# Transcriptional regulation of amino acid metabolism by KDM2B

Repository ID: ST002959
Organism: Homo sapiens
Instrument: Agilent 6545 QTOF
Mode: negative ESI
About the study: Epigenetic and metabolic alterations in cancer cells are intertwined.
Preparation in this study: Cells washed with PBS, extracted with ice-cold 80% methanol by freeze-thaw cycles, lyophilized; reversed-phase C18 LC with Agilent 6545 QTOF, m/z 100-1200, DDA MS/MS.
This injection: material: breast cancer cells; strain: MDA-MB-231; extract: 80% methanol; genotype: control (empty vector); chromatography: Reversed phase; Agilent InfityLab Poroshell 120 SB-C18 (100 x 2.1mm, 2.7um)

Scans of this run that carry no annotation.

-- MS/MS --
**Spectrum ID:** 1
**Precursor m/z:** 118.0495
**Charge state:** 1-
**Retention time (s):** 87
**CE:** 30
"M/Z","Intensity"
"57.0627","0.472"
"59.0125","0.536"
"72.0080","0.788"
"74.0234","1.000"
"91.8887","0.450"
"99.9661","0.424"
"118.0495","0.580"

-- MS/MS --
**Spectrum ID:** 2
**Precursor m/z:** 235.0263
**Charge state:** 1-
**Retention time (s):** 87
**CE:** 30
"M/Z","Intensity"
"61.0087","0.118"
"71.0121","0.151"
"78.9574","0.221"
"89.0034","0.103"
"92.9267","0.664"
"115.0026","1.000"
"116.0058","0.040"
"140.9994","0.069"
"159.0102","0.182"
"168.0261","0.056"
"173.0248","0.088"
"176.9341","0.309"
"186.0090","0.112"
"187.0042","0.912"
"198.9155","0.187"
"204.0090","0.045"

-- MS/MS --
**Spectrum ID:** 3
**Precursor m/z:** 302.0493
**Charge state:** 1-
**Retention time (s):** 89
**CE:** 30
"M/Z","Intensity"
"78.9573","0.080"
"92.9266","0.082"
"96.9683","0.067"
"115.0025","0.122"
"133.0134","1.000"

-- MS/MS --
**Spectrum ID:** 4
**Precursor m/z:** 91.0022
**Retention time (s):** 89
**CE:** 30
"M/Z","Intensity"
"72.0399","1.000"
"72.9916","0.894"
"80.8625","0.467"
"81.6552","0.451"

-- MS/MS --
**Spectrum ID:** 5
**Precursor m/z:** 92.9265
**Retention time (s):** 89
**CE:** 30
"M/Z","Intensity"
"68.7963","0.011"
"71.8627","0.023"
"73.0639","0.011"
"92.9267","1.000"

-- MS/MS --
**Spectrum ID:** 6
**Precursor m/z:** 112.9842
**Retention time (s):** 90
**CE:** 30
"M/Z","Intensity"
"68.9943","1.000"
"112.9837","0.054"

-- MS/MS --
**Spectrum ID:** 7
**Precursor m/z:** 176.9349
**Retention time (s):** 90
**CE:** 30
"M/Z","Intensity"
"78.9574","1.000"
"101.0036","0.145"
"146.0259","0.046"
"158.9247","0.372"
"176.9346","0.543"

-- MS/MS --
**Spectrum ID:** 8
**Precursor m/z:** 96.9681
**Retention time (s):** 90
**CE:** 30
"M/Z","Intensity"
"78.9574","1.000"

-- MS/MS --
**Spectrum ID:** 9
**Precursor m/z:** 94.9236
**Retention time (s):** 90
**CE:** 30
"M/Z","Intensity"
"55.0450","0.012"
"72.6703","0.017"
"72.8287","0.014"
"73.2098","0.012"
"80.8039","0.013"
"82.2449","0.012"
"94.9236","1.000"

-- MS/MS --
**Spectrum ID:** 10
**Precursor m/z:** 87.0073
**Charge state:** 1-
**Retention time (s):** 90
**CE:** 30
"M/Z","Intensity"
"51.9509","0.259"
"71.2541","0.371"
"87.0075","1.000"

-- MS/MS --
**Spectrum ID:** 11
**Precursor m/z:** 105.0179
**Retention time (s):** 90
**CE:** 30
"M/Z","Intensity"
"59.0124","0.174"
"72.9916","0.481"
"75.0074","0.136"
"105.0179","1.000"

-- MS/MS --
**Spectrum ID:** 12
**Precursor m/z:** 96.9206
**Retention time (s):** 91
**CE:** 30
"M/Z","Intensity"
"78.9574","1.000"

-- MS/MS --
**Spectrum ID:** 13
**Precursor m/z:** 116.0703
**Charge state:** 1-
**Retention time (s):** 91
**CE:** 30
"M/Z","Intensity"
"71.0123","0.083"
"73.0282","0.424"
"74.0234","0.326"
"116.0699","1.000"

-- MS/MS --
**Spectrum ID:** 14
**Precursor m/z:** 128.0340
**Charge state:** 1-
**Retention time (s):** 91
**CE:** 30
"M/Z","Intensity"
"54.4670","0.240"
"65.9809","0.264"
"71.5689","0.291"
"128.0345","1.000"

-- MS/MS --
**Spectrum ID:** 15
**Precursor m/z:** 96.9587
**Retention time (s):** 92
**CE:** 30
"M/Z","Intensity"
"78.9574","1.000"
"96.9584","0.320"

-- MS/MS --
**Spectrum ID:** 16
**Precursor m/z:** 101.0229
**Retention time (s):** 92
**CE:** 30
"M/Z","Intensity"
"57.0329","0.306"
"59.0125","0.174"
"73.0283","0.305"
"101.0230","1.000"

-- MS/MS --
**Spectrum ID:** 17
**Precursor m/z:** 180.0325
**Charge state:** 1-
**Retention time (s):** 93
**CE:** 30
"M/Z","Intensity"
"59.0125","0.070"
"63.9611","0.045"
"88.0389","1.000"
"92.9190","0.046"
"96.9684","0.059"
"112.9837","0.488"
"136.9077","0.049"
"180.0331","0.233"

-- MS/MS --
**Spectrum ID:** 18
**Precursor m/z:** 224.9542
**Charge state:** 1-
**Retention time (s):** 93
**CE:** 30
"M/Z","Intensity"
"128.9713","0.062"
"166.9958","1.000"
"167.9992","0.040"
"224.9553","0.057"

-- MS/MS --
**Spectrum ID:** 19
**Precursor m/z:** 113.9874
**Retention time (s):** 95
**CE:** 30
"M/Z","Intensity"
"68.9943","1.000"

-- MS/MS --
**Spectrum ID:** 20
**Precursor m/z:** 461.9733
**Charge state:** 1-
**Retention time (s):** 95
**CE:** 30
"M/Z","Intensity"
"78.9573","0.287"
"92.9266","0.234"
"96.9681","0.085"
"134.0464","0.052"
"211.0015","0.054"
"346.0536","1.000"
"347.0575","0.065"
"368.0406","0.086"
"404.0120","0.059"

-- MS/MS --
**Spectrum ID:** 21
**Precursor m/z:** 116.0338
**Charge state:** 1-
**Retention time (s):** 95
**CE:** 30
"M/Z","Intensity"
"68.9943","0.649"
"73.0277","1.000"
"74.0234","0.873"
"98.0230","0.505"

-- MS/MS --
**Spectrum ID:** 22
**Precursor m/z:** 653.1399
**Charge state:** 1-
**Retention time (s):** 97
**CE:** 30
"M/Z","Intensity"
"78.9574","0.501"
"96.9682","0.139"
"210.9996","0.052"
"306.0779","0.074"
"346.0542","1.000"
"347.0591","0.063"

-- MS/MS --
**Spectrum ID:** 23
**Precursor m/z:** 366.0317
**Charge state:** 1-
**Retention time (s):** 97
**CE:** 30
"M/Z","Intensity"
"160.0058","0.053"
"167.0409","0.042"
"181.0570","0.043"
"207.0383","0.058"
"238.0797","0.103"
"250.0792","0.112"
"253.0284","0.100"
"294.0713","0.194"
"295.0782","0.042"
"328.0601","1.000"
"329.0597","0.247"
"330.0583","0.166"

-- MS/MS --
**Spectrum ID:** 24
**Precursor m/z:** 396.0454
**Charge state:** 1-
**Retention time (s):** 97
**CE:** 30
"M/Z","Intensity"
"128.0345","0.051"
"160.0058","0.148"
"167.0429","0.048"
"181.9896","0.228"
"199.0140","0.093"
"207.0383","0.042"
"230.9517","0.096"
"238.0803","0.042"
"250.0803","0.041"
"253.0282","0.057"
"262.9422","0.044"
"294.0721","0.182"
"304.0524","0.395"
"316.0532","0.130"
"328.0607","1.000"
"329.0607","0.052"
"350.0390","0.427"

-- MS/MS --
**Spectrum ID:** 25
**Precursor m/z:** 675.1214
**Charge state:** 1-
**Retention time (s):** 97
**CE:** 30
"M/Z","Intensity"
"78.9574","0.070"
"143.0446","0.048"
"238.0803","0.041"
"253.0244","0.058"
"294.0708","0.100"
"306.0787","0.051"
"328.0604","1.000"
"329.0607","0.071"
"346.0545","0.164"

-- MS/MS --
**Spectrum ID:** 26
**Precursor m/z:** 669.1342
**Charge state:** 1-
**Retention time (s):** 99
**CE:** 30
"M/Z","Intensity"
"78.9574","0.810"
"210.9993","0.233"
"221.0547","0.060"
"285.0162","0.078"
"294.0714","0.056"
"360.0507","0.057"
"362.0480","1.000"
"363.0567","0.070"

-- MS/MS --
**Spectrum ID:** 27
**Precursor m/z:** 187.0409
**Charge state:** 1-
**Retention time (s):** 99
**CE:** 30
"M/Z","Intensity"
"71.0123","0.014"
"96.9683","0.015"
"114.0229","0.026"
"115.0190","0.153"
"187.0406","1.000"

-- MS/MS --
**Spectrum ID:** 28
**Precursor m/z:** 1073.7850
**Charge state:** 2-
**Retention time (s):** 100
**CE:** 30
"M/Z","Intensity"
"254.0775","0.079"
"272.0875","0.147"
"288.0663","0.053"
"306.0785","1.000"
"307.0815","0.092"

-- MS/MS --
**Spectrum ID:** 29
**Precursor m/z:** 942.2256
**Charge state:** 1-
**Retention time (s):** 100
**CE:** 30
"M/Z","Intensity"
"306.0786","0.073"
"328.0608","1.000"
"329.0601","0.071"

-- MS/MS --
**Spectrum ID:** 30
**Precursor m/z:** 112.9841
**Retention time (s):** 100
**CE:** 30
"M/Z","Intensity"
"68.9944","1.000"
"112.9849","0.056"

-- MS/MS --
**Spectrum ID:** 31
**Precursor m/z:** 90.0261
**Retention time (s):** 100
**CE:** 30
"M/Z","Intensity"
"71.0123","0.389"
"87.0075","0.277"
"90.0259","1.000"

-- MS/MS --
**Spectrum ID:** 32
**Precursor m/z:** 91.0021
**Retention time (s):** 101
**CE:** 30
"M/Z","Intensity"
"50.8399","0.929"
"82.1678","1.000"

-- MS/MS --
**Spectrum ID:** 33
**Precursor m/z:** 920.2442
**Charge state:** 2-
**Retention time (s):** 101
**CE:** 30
"M/Z","Intensity"
"128.0337","0.051"
"143.0451","0.071"
"160.0064","0.042"
"254.0775","0.096"
"272.0874","0.172"
"288.0661","0.066"
"306.0786","1.000"
"307.0816","0.064"

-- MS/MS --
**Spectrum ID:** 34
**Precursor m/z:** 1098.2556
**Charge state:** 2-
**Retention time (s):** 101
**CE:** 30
"M/Z","Intensity"
"160.0062","0.055"
"254.0781","0.086"
"272.0873","0.139"
"288.0669","0.049"
"306.0787","0.548"
"307.0817","0.064"
"328.0430","0.043"
"540.0543","1.000"
"541.0555","0.160"

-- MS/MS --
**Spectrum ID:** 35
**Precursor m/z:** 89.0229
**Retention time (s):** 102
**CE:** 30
"M/Z","Intensity"
"71.0123","0.033"
"71.4989","0.017"
"87.0075","0.014"
"89.0233","1.000"

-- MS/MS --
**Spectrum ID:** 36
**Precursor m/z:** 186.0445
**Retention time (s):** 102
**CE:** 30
"M/Z","Intensity"
"71.0121","0.031"
"96.9684","0.079"
"114.0229","0.156"
"115.0191","0.378"
"186.0450","1.000"

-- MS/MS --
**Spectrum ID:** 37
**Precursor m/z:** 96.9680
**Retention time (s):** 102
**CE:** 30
"M/Z","Intensity"
"78.9574","1.000"

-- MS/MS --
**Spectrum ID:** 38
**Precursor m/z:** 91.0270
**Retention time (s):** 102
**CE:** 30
"M/Z","Intensity"
"72.0155","0.061"
"72.9916","0.025"
"79.9001","0.018"
"88.0107","0.039"
"91.0267","1.000"

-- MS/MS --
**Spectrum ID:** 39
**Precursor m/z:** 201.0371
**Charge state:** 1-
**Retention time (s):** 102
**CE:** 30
"M/Z","Intensity"
"89.0233","1.000"
"201.0375","0.042"

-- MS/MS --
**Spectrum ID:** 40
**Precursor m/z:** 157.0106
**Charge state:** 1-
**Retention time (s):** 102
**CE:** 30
"M/Z","Intensity"
"89.0233","1.000"

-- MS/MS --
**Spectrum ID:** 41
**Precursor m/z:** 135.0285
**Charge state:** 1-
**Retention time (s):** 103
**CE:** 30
"M/Z","Intensity"
"75.0074","0.859"
"81.9021","0.617"
"107.0350","1.000"
"135.0280","0.922"

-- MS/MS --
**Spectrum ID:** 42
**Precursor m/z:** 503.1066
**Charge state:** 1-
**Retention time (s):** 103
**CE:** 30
"M/Z","Intensity"
"78.9574","0.096"
"158.9246","0.284"
"294.0714","0.168"
"324.6886","0.052"
"328.0601","1.000"
"329.0664","0.070"

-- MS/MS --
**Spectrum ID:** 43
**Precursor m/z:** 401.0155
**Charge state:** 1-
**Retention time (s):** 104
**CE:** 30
"M/Z","Intensity"
"78.9574","0.902"
"96.9683","0.199"
"125.0348","0.063"
"158.9247","1.000"
"176.9951","0.169"
"256.9636","0.323"
"274.9749","0.406"
"303.0388","0.054"
"383.0085","0.332"
"401.0171","0.370"

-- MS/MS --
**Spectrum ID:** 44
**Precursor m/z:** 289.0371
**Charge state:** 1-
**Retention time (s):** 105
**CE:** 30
"M/Z","Intensity"
"78.9573","0.059"
"96.9681","0.097"
"111.0073","1.000"
"160.0059","0.041"
"173.0073","0.071"
"179.0446","0.042"
"191.0192","0.089"
"289.0374","0.250"

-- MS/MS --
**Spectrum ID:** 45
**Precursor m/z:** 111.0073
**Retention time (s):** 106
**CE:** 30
"M/Z","Intensity"
"54.9792","0.054"
"67.0174","0.642"
"87.0221","0.055"
"111.0075","1.000"

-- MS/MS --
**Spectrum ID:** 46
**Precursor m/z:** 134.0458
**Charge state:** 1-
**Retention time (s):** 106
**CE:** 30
"M/Z","Intensity"
"70.9301","0.043"
"75.0074","0.128"
"106.1436","0.044"
"107.0350","0.184"
"134.0465","1.000"

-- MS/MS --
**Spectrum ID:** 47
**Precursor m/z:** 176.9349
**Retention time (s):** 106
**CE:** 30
"M/Z","Intensity"
"78.9574","1.000"
"101.0036","0.244"
"133.0293","0.050"
"146.0259","0.079"
"158.9248","0.359"
"175.0042","0.042"
"176.9347","0.511"

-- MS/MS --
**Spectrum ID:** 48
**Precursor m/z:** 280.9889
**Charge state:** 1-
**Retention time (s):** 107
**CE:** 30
"M/Z","Intensity"
"87.0073","1.000"
"103.9190","0.069"
"122.8932","0.122"
"127.0005","0.104"
"148.9823","0.092"
"150.9999","0.190"
"152.9798","0.070"
"154.9952","0.042"
"169.0115","0.293"
"176.9769","0.501"
"190.9941","0.103"
"192.9721","0.040"
"194.9889","0.340"
"213.0015","0.453"
"234.9821","0.194"

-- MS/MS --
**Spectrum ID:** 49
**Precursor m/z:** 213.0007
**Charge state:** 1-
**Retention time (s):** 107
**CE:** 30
"M/Z","Intensity"
"87.0075","1.000"
"92.9266","0.095"
"127.0007","0.190"
"151.0001","0.143"
"152.9798","0.041"
"168.9888","0.065"

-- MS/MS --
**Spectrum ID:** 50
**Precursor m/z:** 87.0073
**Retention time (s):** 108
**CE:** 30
"M/Z","Intensity"
"51.1487","0.096"
"57.8367","0.095"
"63.3579","0.090"
"72.3103","0.172"
"79.4952","0.082"
"87.0076","1.000"

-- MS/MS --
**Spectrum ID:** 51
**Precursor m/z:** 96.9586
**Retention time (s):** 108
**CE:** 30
"M/Z","Intensity"
"78.9574","1.000"
"96.9584","0.407"

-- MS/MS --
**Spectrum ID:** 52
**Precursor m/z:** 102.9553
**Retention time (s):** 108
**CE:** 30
"M/Z","Intensity"
"56.3306","0.642"
"57.0329","1.000"
"66.5241","0.634"
"88.6770","0.833"

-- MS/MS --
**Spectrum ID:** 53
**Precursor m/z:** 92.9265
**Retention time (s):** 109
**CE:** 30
"M/Z","Intensity"
"72.3780","0.095"
"77.9594","0.065"
"92.9266","1.000"

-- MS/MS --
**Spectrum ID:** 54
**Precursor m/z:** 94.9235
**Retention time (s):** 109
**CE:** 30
"M/Z","Intensity"
"72.9355","0.076"
"94.9237","1.000"

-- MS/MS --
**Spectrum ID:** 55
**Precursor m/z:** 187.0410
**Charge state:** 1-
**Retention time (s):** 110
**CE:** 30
"M/Z","Intensity"
"71.0123","0.021"
"75.0074","0.079"
"78.9574","0.039"
"89.0225","0.079"
"96.9685","0.167"
"100.0068","0.022"
"114.0229","0.032"
"115.0190","0.117"
"119.0337","0.019"
"141.1440","0.019"
"187.0407","1.000"

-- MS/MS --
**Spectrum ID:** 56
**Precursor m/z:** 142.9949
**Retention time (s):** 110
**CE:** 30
"M/Z","Intensity"
"54.6662","0.505"
"56.9101","0.593"
"75.0074","1.000"
"77.4941","0.544"
"83.0387","0.596"
"119.3992","0.535"

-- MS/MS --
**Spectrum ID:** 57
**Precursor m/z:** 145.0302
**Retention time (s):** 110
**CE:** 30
"M/Z","Intensity"
"63.9848","0.084"
"87.0244","0.262"
"101.0036","0.141"
"145.0298","1.000"

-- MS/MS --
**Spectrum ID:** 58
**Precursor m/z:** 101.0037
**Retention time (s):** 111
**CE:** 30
"M/Z","Intensity"
"51.6615","0.084"
"64.0203","0.085"
"71.2621","0.219"
"85.1525","0.077"
"96.6648","0.083"
"101.0036","1.000"

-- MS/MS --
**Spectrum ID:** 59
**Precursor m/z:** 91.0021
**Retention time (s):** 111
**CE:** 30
"M/Z","Intensity"
"52.3556","0.764"
"70.4952","0.910"
"71.8633","1.000"

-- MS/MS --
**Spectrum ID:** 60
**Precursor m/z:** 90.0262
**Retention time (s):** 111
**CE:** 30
"M/Z","Intensity"
"71.0122","0.262"
"72.9916","0.087"
"87.0075","0.206"
"90.0260","1.000"
